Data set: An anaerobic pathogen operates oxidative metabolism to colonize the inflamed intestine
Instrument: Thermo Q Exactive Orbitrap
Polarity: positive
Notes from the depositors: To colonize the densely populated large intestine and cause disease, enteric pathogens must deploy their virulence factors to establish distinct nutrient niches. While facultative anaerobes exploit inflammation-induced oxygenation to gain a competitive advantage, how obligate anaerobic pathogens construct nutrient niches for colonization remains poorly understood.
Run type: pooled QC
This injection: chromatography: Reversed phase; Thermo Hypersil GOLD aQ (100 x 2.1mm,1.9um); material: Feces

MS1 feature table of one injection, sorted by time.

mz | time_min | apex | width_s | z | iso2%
331.1974 | 3.30 | 1.8e6 | 4 | 1 | -
398.1413 | 3.31 | 5.0e6 | 3 | 1 | 9
249.1267 | 3.31 | 1.0e6 | 2 | 1 | 5
201.1710 | 3.31 | 8.3e5 | 3 | 1 | -
425.2391 | 3.32 | 2.0e6 | 3 | - | -
267.1467 | 3.32 | 9.1e5 | 3 | 2 | -
98.5122 | 3.33 | 9.5e5 | 6 | - | -
302.1765 | 3.33 | 1.6e6 | 3 | 2 | -
362.1555 | 3.34 | 3.2e6 | 4 | 1 | 2
118.0861 | 3.34 | 2.1e6 | 4 | - | -
281.1495 | 3.34 | 1.4e6 | 4 | 1 | -
439.6765 | 3.36 | 1.4e6 | 3 | 2 | -
294.1812 | 3.38 | 2.0e6 | 4 | 1 | -
363.1408 | 3.38 | 9.7e5 | 3 | 1 | -
98.5122 | 3.38 | 9.3e5 | 4 | - | -
212.1493 | 3.40 | 1.5e6 | 3 | 1 | -
217.1047 | 3.40 | 1.1e6 | 3 | 1 | -
196.1261 | 3.41 | 8.2e5 | 3 | 1 | -
242.0998 | 3.41 | 2.7e6 | 2 | 1 | -
461.2103 | 3.42 | 1.7e6 | 3 | 1 | 3
196.0969 | 3.42 | 9.8e5 | 3 | 1 | -
118.0861 | 3.42 | 2.0e6 | 3 | - | -
242.0998 | 3.43 | 2.3e6 | 2 | 1 | -
367.2048 | 3.43 | 2.5e6 | 4 | 1 | 5
384.1148 | 3.43 | 1.2e6 | 3 | 1 | -
316.1866 | 3.46 | 8.1e5 | 4 | 1 | -
118.0861 | 3.47 | 2.0e6 | 7 | - | -
312.1301 | 3.47 | 5.8e6 | 3 | 1 | 1
158.0812 | 3.47 | 9.0e5 | 6 | 1 | -
368.1450 | 3.49 | 9.2e5 | 3 | 1 | -
281.1495 | 3.51 | 5.4e6 | 5 | 1 | -
304.1502 | 3.54 | 2.8e6 | 3 | 1 | -
189.1234 | 3.55 | 7.9e6 | 2 | 1 | -
219.1340 | 3.56 | 4.6e6 | 4 | 1 | -
118.0861 | 3.57 | 2.0e6 | 4 | - | -
247.1288 | 3.59 | 1.5e6 | 4 | 1 | -
261.1444 | 3.60 | 4.0e6 | 4 | 1 | -
362.1555 | 3.60 | 8.2e5 | 3 | 1 | -
243.1339 | 3.60 | 8.0e5 | 4 | 1 | -
98.5122 | 3.60 | 9.1e5 | 8 | - | -
492.1835 | 3.61 | 1.0e6 | 3 | 1 | 4
259.1708 | 3.61 | 9.6e5 | 3 | 2 | -
341.1569 | 3.62 | 1.0e6 | 3 | - | -
118.0861 | 3.65 | 2.1e6 | 4 | - | -
246.1448 | 3.65 | 2.6e6 | 4 | 1 | -
284.1240 | 3.65 | 8.7e5 | 3 | 1 | -
290.1709 | 3.66 | 1.3e6 | 3 | 1 | -
187.1442 | 3.67 | 2.0e6 | 3 | 2 | -
217.0642 | 3.67 | 1.2e6 | 4 | - | -
373.2807 | 3.67 | 9.4e5 | 3 | 1 | -
189.0693 | 3.69 | 7.9e5 | 4 | 1 | -
228.0689 | 3.71 | 2.9e6 | 3 | 1 | -
237.1234 | 3.71 | 2.7e6 | 3 | 1 | -
260.1605 | 3.72 | 2.5e6 | 4 | 1 | -
118.0862 | 3.72 | 1.9e6 | 3 | - | -
279.1339 | 3.73 | 2.9e6 | 4 | 1 | -
237.1598 | 3.75 | 1.3e6 | 3 | 1 | -
223.1078 | 3.76 | 1.5e6 | 3 | 1 | -
361.1716 | 3.76 | 8.4e5 | 5 | - | -
356.1200 | 3.78 | 2.3e6 | 3 | 1 | -
238.0935 | 3.78 | 1.7e6 | 3 | 1 | -
274.1761 | 3.79 | 1.1e6 | 3 | 1 | -
118.0862 | 3.80 | 1.9e6 | 3 | - | -
307.1651 | 3.80 | 2.1e6 | 3 | 1 | -
98.5122 | 3.82 | 8.9e5 | 8 | - | -
249.1267 | 3.83 | 1.6e6 | 3 | 1 | 5
348.1764 | 3.83 | 8.3e5 | 6 | 1 | 15
247.1288 | 3.86 | 3.2e6 | 3 | 1 | -
307.1399 | 3.86 | 1.5e6 | 3 | 1 | -
203.1391 | 3.86 | 5.1e6 | 1 | - | -
523.2910 | 3.87 | 4.3e6 | 2 | 2 | -
349.1963 | 3.87 | 3.4e6 | 2 | 3 | -
376.1713 | 3.87 | 3.5e6 | 3 | 1 | 3
118.0862 | 3.87 | 2.1e6 | 8 | - | -
98.5122 | 3.87 | 8.7e5 | 6 | - | -
203.1391 | 3.88 | 7.1e6 | 3 | 1 | 1
146.0601 | 3.90 | 1.7e6 | 1 | - | -
229.1548 | 3.91 | 7.9e6 | 3 | 1 | 1
233.1496 | 3.91 | 3.1e6 | 3 | 1 | -
338.1708 | 3.91 | 1.2e6 | 3 | 1 | -
146.0601 | 3.93 | 3.2e6 | 3 | 1 | 7
208.0605 | 3.93 | 1.4e6 | 4 | 1 | -
300.1917 | 3.93 | 8.2e5 | 4 | 1 | -
218.1024 | 3.93 | 3.7e6 | 4 | 1 | -
216.1020 | 3.94 | 1.3e6 | 3 | 1 | -
189.1234 | 3.95 | 8.6e6 | 2 | 1 | 1
265.6684 | 3.95 | 1.4e6 | 3 | 2 | -
242.1862 | 3.95 | 9.4e5 | 3 | 1 | -
455.1628 | 3.99 | 1.3e6 | 3 | 1 | 8
491.1984 | 3.99 | 8.8e5 | 3 | 1 | -
315.1662 | 4.00 | 1.3e6 | 3 | 1 | -
247.1290 | 4.02 | 3.7e6 | 3 | 1 | -
201.1473 | 4.02 | 1.7e6 | 3 | 2 | -
98.5122 | 4.04 | 8.7e5 | 8 | - | -
354.1515 | 4.04 | 1.4e6 | 2 | 1 | 10
243.1340 | 4.09 | 1.2e6 | 3 | 1 | -
261.1445 | 4.09 | 6.2e6 | 3 | 1 | 1
255.1339 | 4.09 | 1.4e6 | 3 | 1 | -
102.0914 | 4.09 | 8.5e5 | 4 | - | -
98.5122 | 4.11 | 8.5e5 | 6 | - | -
368.2291 | 4.11 | 2.0e6 | 3 | 1 | -
118.0862 | 4.11 | 2.0e6 | 12 | - | -
299.1237 | 4.12 | 8.8e5 | 3 | 1 | -
258.1686 | 4.12 | 1.5e6 | 2 | 2 | -
304.1502 | 4.14 | 9.2e5 | 4 | 1 | -
232.1543 | 4.15 | 4.7e6 | 1 | - | -
430.1753 | 4.15 | 8.9e5 | 2 | 1 | 4
345.1304 | 4.16 | 2.4e6 | 3 | 1 | -
387.1871 | 4.16 | 1.2e6 | 5 | 1 | -
232.1543 | 4.17 | 7.1e6 | 2 | 1 | 1
513.3394 | 4.18 | 1.4e6 | 4 | 1 | 4
257.1733 | 4.19 | 1.7e6 | 4 | 2 | -
362.1555 | 4.21 | 2.7e6 | 3 | 1 | 2
348.1763 | 4.21 | 3.0e6 | 3 | 1 | 2
417.2453 | 4.21 | 1.8e6 | 3 | 1 | 6
397.2136 | 4.21 | 1.0e6 | 3 | 2 | -
389.6898 | 4.22 | 9.8e5 | 3 | 2 | -
364.2227 | 4.22 | 1.1e6 | 3 | 1 | -
270.1923 | 4.23 | 1.3e6 | 3 | 1 | -
98.5122 | 4.23 | 8.2e5 | 3 | - | -
318.1658 | 4.24 | 2.8e6 | 3 | 1 | -
332.1814 | 4.25 | 8.0e5 | 3 | 1 | -
118.0861 | 4.25 | 1.9e6 | 6 | - | -
222.0873 | 4.27 | 1.8e6 | 3 | - | -
308.1967 | 4.29 | 2.1e6 | 4 | 1 | -
325.1392 | 4.29 | 2.3e6 | 3 | 1 | -
406.2082 | 4.29 | 9.9e5 | 3 | 1 | -
270.1334 | 4.31 | 6.6e6 | 3 | 1 | 1
102.0914 | 4.32 | 1.2e6 | 4 | 1 | -
367.1498 | 4.32 | 7.9e5 | 9 | - | -
407.2650 | 4.32 | 7.9e5 | 3 | 1 | -
204.1363 | 4.33 | 1.4e6 | 3 | 2 | -
98.5122 | 4.33 | 8.1e5 | 9 | - | -
118.0861 | 4.35 | 1.8e6 | 4 | - | -
206.0449 | 4.36 | 8.7e5 | 1 | - | -
270.1924 | 4.38 | 2.8e6 | 3 | 1 | -
206.0449 | 4.38 | 1.3e6 | 3 | 1 | -
304.1502 | 4.40 | 2.4e6 | 4 | 1 | -
345.2131 | 4.40 | 1.2e6 | 3 | 1 | -
532.2878 | 4.42 | 3.0e6 | 3 | 1 | 4
266.6475 | 4.42 | 2.7e6 | 3 | 2 | -
98.5122 | 4.44 | 8.1e5 | 6 | - | -
435.2964 | 4.44 | 8.3e5 | 3 | 1 | -
253.1182 | 4.46 | 2.8e6 | 3 | 1 | -
118.0861 | 4.47 | 1.8e6 | 5 | - | -
317.1818 | 4.48 | 8.8e5 | 4 | 1 | -
229.1547 | 4.48 | 5.5e6 | 4 | 1 | -
407.1923 | 4.48 | 7.9e5 | 2 | 1 | -
298.0968 | 4.49 | 7.9e6 | 3 | 1 | 4
390.2030 | 4.50 | 1.8e6 | 3 | 3 | -
584.8012 | 4.50 | 9.4e5 | 2 | 2 | -
331.1973 | 4.50 | 8.6e5 | 3 | 1 | -
98.5122 | 4.50 | 7.9e5 | 4 | - | -
267.1702 | 4.51 | 1.7e6 | 3 | 1 | -
337.1979 | 4.51 | 1.6e6 | 3 | 1 | -
344.1450 | 4.51 | 8.5e5 | 4 | 1 | -
362.1555 | 4.52 | 5.9e6 | 3 | 1 | 2
191.0894 | 4.53 | 1.8e6 | 1 | - | -
280.1290 | 4.53 | 1.7e6 | 3 | 1 | -
208.1160 | 4.54 | 8.3e6 | 1 | - | -
397.2187 | 4.55 | 8.0e6 | 2 | 3 | -
118.0861 | 4.55 | 1.8e6 | 2 | - | -
595.3244 | 4.55 | 5.1e6 | 2 | 2 | -
206.1005 | 4.56 | 1.7e6 | 1 | - | -
226.0709 | 4.56 | 1.3e6 | 3 | 1 | -
260.0664 | 4.56 | 1.0e6 | 2 | 1 | -
151.0390 | 4.56 | 9.1e5 | 3 | 1 | -
209.1221 | 4.56 | 8.5e5 | 3 | 1 | -
191.0894 | 4.57 | 7.8e6 | 3 | 1 | -
304.1864 | 4.57 | 1.6e6 | 3 | 1 | -
412.2055 | 4.58 | 1.1e6 | 2 | 1 | -
409.1867 | 4.59 | 1.1e6 | 2 | 1 | -
98.5122 | 4.59 | 8.4e5 | 6 | - | -
239.1488 | 4.59 | 2.9e6 | 3 | 1 | -
256.1752 | 4.59 | 2.4e6 | 3 | 1 | -
118.0861 | 4.60 | 2.0e6 | 3 | - | -
265.6683 | 4.60 | 1.2e6 | 3 | 2 | -
85.0846 | 4.60 | 1.5e6 | 36 | - | -
302.2072 | 4.60 | 8.7e5 | 3 | 1 | -
384.1761 | 4.60 | 7.7e5 | 3 | 1 | 26
247.1288 | 4.62 | 1.2e6 | 3 | 1 | -
118.0861 | 4.63 | 1.9e6 | 9 | - | -
295.1651 | 4.63 | 1.4e6 | 3 | 1 | -
229.1183 | 4.63 | 8.2e5 | 3 | 1 | -
375.1872 | 4.64 | 1.6e6 | 3 | 1 | 3
304.8309 | 4.64 | 1.6e6 | 2 | 3 | -
286.1396 | 4.64 | 1.0e6 | 3 | 1 | -
456.7426 | 4.64 | 2.6e6 | 2 | 2 | -
255.1338 | 4.64 | 1.0e6 | 3 | 1 | -
294.1446 | 4.64 | 8.0e5 | 3 | - | -
509.2758 | 4.65 | 4.0e6 | 3 | 1 | 4
498.3397 | 4.65 | 2.7e6 | 3 | 1 | 3
249.6735 | 4.65 | 6.4e6 | 4 | 2 | -
304.1503 | 4.67 | 2.8e6 | 3 | 1 | 2
366.1771 | 4.67 | 1.2e6 | 3 | 1 | -
467.2500 | 4.67 | 8.6e5 | 3 | 1 | -
599.7646 | 4.68 | 9.6e5 | 2 | 2 | -
223.1078 | 4.71 | 4.0e6 | 3 | 1 | -
248.0918 | 4.71 | 2.0e6 | 3 | 1 | -
247.1289 | 4.73 | 6.9e6 | 3 | 1 | -
190.0499 | 4.75 | 1.2e6 | 1 | - | -
387.2963 | 4.76 | 2.1e6 | 3 | 1 | 3
376.1712 | 4.76 | 9.9e5 | 3 | 1 | 5
316.1922 | 4.77 | 1.4e6 | 3 | 2 | -
147.0441 | 4.77 | 9.0e5 | 3 | 1 | -
190.0499 | 4.77 | 6.3e6 | 2 | 1 | -
378.2055 | 4.78 | 1.3e6 | 2 | 1 | 5
437.2394 | 4.78 | 3.9e6 | 3 | 1 | 3
190.0499 | 4.79 | 7.0e6 | 2 | 1 | 1
118.0861 | 4.79 | 1.8e6 | 6 | - | -
417.1978 | 4.79 | 8.7e5 | 7 | - | -
204.1364 | 4.79 | 8.7e5 | 3 | 2 | -
288.1917 | 4.80 | 1.4e6 | 3 | 1 | -
314.1947 | 4.80 | 8.4e5 | 4 | - | -
261.1445 | 4.82 | 2.3e6 | 3 | 1 | -
98.5122 | 4.82 | 8.0e5 | 10 | - | -
362.1556 | 4.83 | 2.4e6 | 4 | 1 | -
338.1344 | 4.85 | 1.3e6 | 3 | 1 | -
237.1234 | 4.85 | 2.4e6 | 3 | 1 | -
332.1814 | 4.85 | 1.1e6 | 3 | 1 | -
304.1753 | 4.85 | 9.6e5 | 3 | 1 | 4
267.1339 | 4.87 | 1.1e6 | 3 | 1 | -
263.1424 | 4.88 | 1.0e6 | 3 | 1 | 4
229.1547 | 4.89 | 4.8e6 | 11 | 1 | 1
410.1556 | 4.90 | 1.4e6 | 3 | 1 | -
192.0689 | 4.92 | 2.2e6 | 3 | 1 | 4
305.1705 | 4.92 | 1.2e6 | 3 | 1 | -
281.1131 | 4.92 | 1.6e6 | 3 | 1 | -
114.0913 | 4.92 | 3.2e6 | 2 | - | -
114.0913 | 4.94 | 3.7e6 | 1 | 1 | -
245.0478 | 4.94 | 1.4e6 | 3 | 1 | 4
248.0917 | 4.96 | 2.0e6 | 3 | 1 | -
384.1764 | 4.97 | 2.7e6 | 3 | 1 | 3
332.1814 | 4.97 | 8.2e5 | 3 | 1 | -
295.1653 | 5.00 | 1.4e6 | 3 | 1 | 4
295.1400 | 5.02 | 1.1e6 | 3 | 1 | -
295.1289 | 5.04 | 1.5e6 | 3 | 1 | -
375.1872 | 5.06 | 8.0e5 | 3 | 1 | 19
567.7797 | 5.06 | 1.1e6 | 3 | 2 | -
378.8555 | 5.06 | 9.1e5 | 2 | 3 | -
467.2500 | 5.07 | 1.4e6 | 3 | 1 | -
98.5122 | 5.08 | 8.1e5 | 50 | - | -
408.7322 | 5.10 | 1.1e6 | 2 | 2 | -
190.0499 | 5.10 | 9.7e5 | 3 | 1 | -
439.2243 | 5.10 | 3.1e6 | 3 | 2 | -
483.2450 | 5.11 | 1.0e6 | 3 | 1 | -
376.1713 | 5.11 | 8.6e5 | 4 | 1 | -
314.2073 | 5.12 | 9.7e5 | 4 | 1 | -
356.7085 | 5.12 | 1.0e6 | 3 | 2 | -
301.1506 | 5.13 | 1.2e6 | 3 | 1 | -
362.2072 | 5.14 | 1.0e6 | 2 | 1 | -
462.2871 | 5.14 | 9.2e5 | 3 | 2 | -
308.5272 | 5.14 | 2.0e6 | 3 | 3 | -
344.1452 | 5.15 | 1.7e6 | 4 | - | -
425.1917 | 5.15 | 9.4e5 | 5 | - | -
229.1184 | 5.16 | 1.9e6 | 3 | 1 | -
118.0862 | 5.16 | 1.7e6 | 3 | - | -
207.1493 | 5.16 | 9.6e5 | 3 | 1 | -
234.1337 | 5.16 | 7.9e5 | 3 | - | -
336.6711 | 5.17 | 1.4e6 | 4 | 2 | -
378.2478 | 5.17 | 8.9e5 | 3 | 2 | -
261.1446 | 5.18 | 4.9e6 | 3 | 1 | -
235.6706 | 5.20 | 2.9e6 | 3 | 2 | -
336.2280 | 5.20 | 8.2e5 | 3 | 1 | -
207.1017 | 5.21 | 3.3e6 | 3 | 1 | -
470.3338 | 5.21 | 1.4e6 | 3 | 1 | 3
304.1503 | 5.21 | 9.6e5 | 3 | 1 | -
692.3724 | 5.21 | 8.1e5 | 2 | 1 | 9
346.6899 | 5.21 | 2.7e6 | 3 | 2 | -
332.1815 | 5.21 | 9.7e5 | 3 | 1 | -
210.1125 | 5.24 | 1.0e6 | 3 | 1 | -
305.0768 | 5.24 | 3.6e6 | 3 | 1 | -
118.0862 | 5.24 | 1.8e6 | 7 | - | -
231.1704 | 5.26 | 5.9e6 | 3 | 1 | -
624.2146 | 5.26 | 9.8e5 | 4 | 1 | 7
453.2343 | 5.28 | 5.8e6 | 2 | 1 | 3
435.2400 | 5.28 | 1.2e6 | 4 | - | -
467.2500 | 5.28 | 1.1e6 | 2 | 1 | -
453.2093 | 5.28 | 7.8e5 | 3 | 2 | -
462.2333 | 5.30 | 1.6e6 | 3 | 1 | 4
265.1434 | 5.30 | 9.1e5 | 3 | 1 | -
362.1920 | 5.30 | 8.8e5 | 3 | 1 | -
281.1496 | 5.31 | 2.1e6 | 3 | 1 | -
396.1402 | 5.31 | 1.2e6 | 3 | 1 | 3
337.1617 | 5.34 | 1.3e6 | 3 | 1 | -
245.1609 | 5.35 | 8.7e5 | 3 | 1 | -
281.1132 | 5.36 | 3.0e6 | 3 | 1 | -
324.1553 | 5.36 | 1.7e6 | 3 | 1 | -
509.7744 | 5.36 | 8.2e5 | 3 | 2 | -
265.1547 | 5.37 | 3.7e6 | 3 | 1 | -
295.1653 | 5.37 | 1.7e6 | 3 | 1 | 3
319.1513 | 5.38 | 1.3e6 | 3 | 1 | -
362.1556 | 5.39 | 2.5e6 | 4 | 1 | -
118.0862 | 5.44 | 1.8e6 | 2 | - | -
147.0441 | 5.44 | 1.2e6 | 2 | 1 | -
263.1390 | 5.45 | 3.9e6 | 3 | 1 | -
300.2016 | 5.46 | 1.4e6 | 3 | 1 | -
307.6973 | 5.48 | 3.1e6 | 3 | 2 | -
614.3873 | 5.48 | 1.5e6 | 3 | 1 | 6
349.1506 | 5.51 | 1.3e6 | 3 | 1 | 3
344.2055 | 5.52 | 9.3e5 | 3 | 2 | -
293.6997 | 5.54 | 8.9e5 | 3 | 2 | -
208.0605 | 5.55 | 1.1e6 | 3 | 1 | -
288.1077 | 5.55 | 1.1e6 | 4 | 1 | -
505.7851 | 5.58 | 1.9e6 | 3 | 2 | -
351.2187 | 5.58 | 1.5e6 | 3 | 2 | -
396.1400 | 5.58 | 1.1e6 | 3 | 1 | -
389.2392 | 5.59 | 1.0e6 | 3 | 1 | -
265.1546 | 5.59 | 3.2e6 | 3 | 1 | -
118.0862 | 5.59 | 1.9e6 | 9 | - | -
488.7277 | 5.60 | 7.8e6 | 3 | 2 | -
285.1080 | 5.64 | 1.5e6 | 3 | 1 | -
162.0550 | 5.65 | 2.0e6 | 1 | - | -
230.0424 | 5.65 | 1.7e6 | 1 | - | -
286.1396 | 5.65 | 1.4e6 | 3 | 1 | -
365.1375 | 5.65 | 9.4e5 | 2 | 1 | 6
536.2931 | 5.67 | 3.7e6 | 3 | 2 | -
190.0498 | 5.67 | 3.6e6 | 1 | 1 | -
295.1287 | 5.68 | 3.6e6 | 3 | 1 | -
437.0953 | 5.69 | 8.2e6 | 3 | 1 | 3
439.2549 | 5.69 | 1.2e6 | 2 | 1 | -
190.0499 | 5.69 | 4.2e6 | 2 | 1 | -
263.1423 | 5.71 | 1.2e6 | 3 | 1 | -
118.0861 | 5.72 | 1.9e6 | 9 | - | -
378.1294 | 5.72 | 9.5e5 | 3 | 1 | -
198.0762 | 5.73 | 1.4e6 | 3 | - | -
181.0496 | 5.73 | 2.2e6 | 3 | 1 | -
203.0315 | 5.73 | 7.9e5 | 2 | 1 | -
130.1591 | 5.74 | 1.8e6 | 1 | - | -
130.1591 | 5.77 | 2.4e6 | 2 | 1 | -
310.1470 | 5.84 | 6.1e6 | 4 | 1 | 4
118.0862 | 5.84 | 1.8e6 | 4 | - | -
254.1023 | 5.84 | 1.6e6 | 3 | 1 | -
247.1077 | 5.84 | 1.7e6 | 4 | 1 | -
263.1026 | 5.86 | 8.7e5 | 3 | 1 | -
245.1860 | 5.87 | 7.4e6 | 3 | 1 | 1
341.6977 | 5.90 | 1.2e6 | 3 | 2 | -
448.2190 | 5.91 | 1.8e6 | 3 | 1 | 4
222.0762 | 5.91 | 1.2e6 | 3 | 1 | -
147.0441 | 5.91 | 9.7e5 | 3 | 1 | -
570.3246 | 5.92 | 1.1e6 | 3 | 1 | -
316.2231 | 5.96 | 1.2e6 | 3 | 1 | -
433.7219 | 5.98 | 9.9e5 | 2 | 2 | -
422.7572 | 5.99 | 1.8e6 | 3 | 2 | -
586.2891 | 5.99 | 1.6e6 | 3 | 2 | -
467.2500 | 5.99 | 1.4e6 | 3 | 1 | 7
391.1950 | 5.99 | 1.2e6 | 3 | 3 | -
504.7352 | 6.01 | 1.0e6 | 10 | 2 | -
118.0862 | 6.01 | 1.7e6 | 3 | - | -
396.1401 | 6.02 | 9.4e5 | 6 | 1 | -
295.1653 | 6.03 | 1.7e6 | 3 | 1 | -
215.0816 | 6.04 | 1.7e6 | 5 | 1 | -
118.0862 | 6.04 | 1.8e6 | 5 | - | -
360.2127 | 6.04 | 1.1e6 | 3 | 1 | -
398.2398 | 6.06 | 5.6e6 | 3 | 2 | -
217.0973 | 6.08 | 1.6e6 | 3 | 1 | -
383.1812 | 6.09 | 9.4e5 | 3 | 1 | -
409.2155 | 6.11 | 1.7e6 | 3 | 1 | 5
263.1425 | 6.15 | 1.1e6 | 3 | 1 | 5
344.2280 | 6.16 | 9.9e5 | 3 | 1 | -
320.1242 | 6.17 | 3.8e6 | 3 | 1 | -
483.2451 | 6.17 | 8.6e5 | 4 | - | -
349.1507 | 6.17 | 8.3e5 | 3 | 1 | -
252.1231 | 6.19 | 8.2e5 | 3 | 1 | -
556.2977 | 6.19 | 8.3e5 | 9 | 1 | 6
118.0862 | 6.20 | 1.8e6 | 13 | - | -
565.1765 | 6.21 | 2.3e6 | 2 | 1 | 5
587.1585 | 6.21 | 1.8e6 | 2 | 1 | 6
263.1027 | 6.23 | 9.5e5 | 3 | 1 | -
433.1342 | 6.23 | 2.4e6 | 3 | 1 | 3
348.8782 | 6.23 | 8.0e5 | 3 | 3 | -
455.1161 | 6.24 | 1.7e6 | 2 | 1 | 3
302.2075 | 6.24 | 1.1e6 | 3 | 1 | -
572.3116 | 6.26 | 8.8e5 | 3 | 2 | -
393.1517 | 6.28 | 1.9e6 | 3 | 1 | -
401.7372 | 6.28 | 7.8e5 | 2 | 2 | -
265.1548 | 6.29 | 2.8e6 | 3 | 1 | -
359.2289 | 6.31 | 1.6e6 | 3 | 1 | -
289.1394 | 6.34 | 1.2e6 | 3 | 1 | -
474.2601 | 6.34 | 9.5e5 | 3 | 1 | -
362.2172 | 6.34 | 8.6e5 | 3 | 1 | -
85.0847 | 6.35 | 8.4e5 | 2 | - | -
671.3596 | 6.37 | 1.6e6 | 3 | 2 | -
373.2445 | 6.37 | 1.0e6 | 3 | 1 | -
245.1861 | 6.37 | 2.7e6 | 3 | 1 | -
510.2540 | 6.38 | 9.6e5 | 3 | 2 | -
320.1241 | 6.39 | 1.2e6 | 3 | 1 | -
418.7060 | 6.41 | 1.5e6 | 3 | 2 | -
511.7631 | 6.41 | 9.9e5 | 2 | 2 | -
231.1129 | 6.43 | 1.0e6 | 3 | 1 | -
324.1111 | 6.46 | 1.1e6 | 3 | 1 | 5
244.1545 | 6.46 | 1.0e6 | 3 | 1 | -
227.1279 | 6.47 | 2.8e6 | 3 | 1 | 1
493.2810 | 6.48 | 1.5e6 | 3 | 1 | 5
451.2530 | 6.52 | 1.1e6 | 3 | 2 | -
318.2023 | 6.53 | 1.4e6 | 4 | - | -
288.1917 | 6.53 | 1.2e6 | 3 | 1 | -
345.2132 | 6.53 | 8.5e5 | 3 | 1 | -
327.1702 | 6.53 | 7.8e5 | 3 | 1 | -
118.0862 | 6.53 | 1.8e6 | 19 | - | -
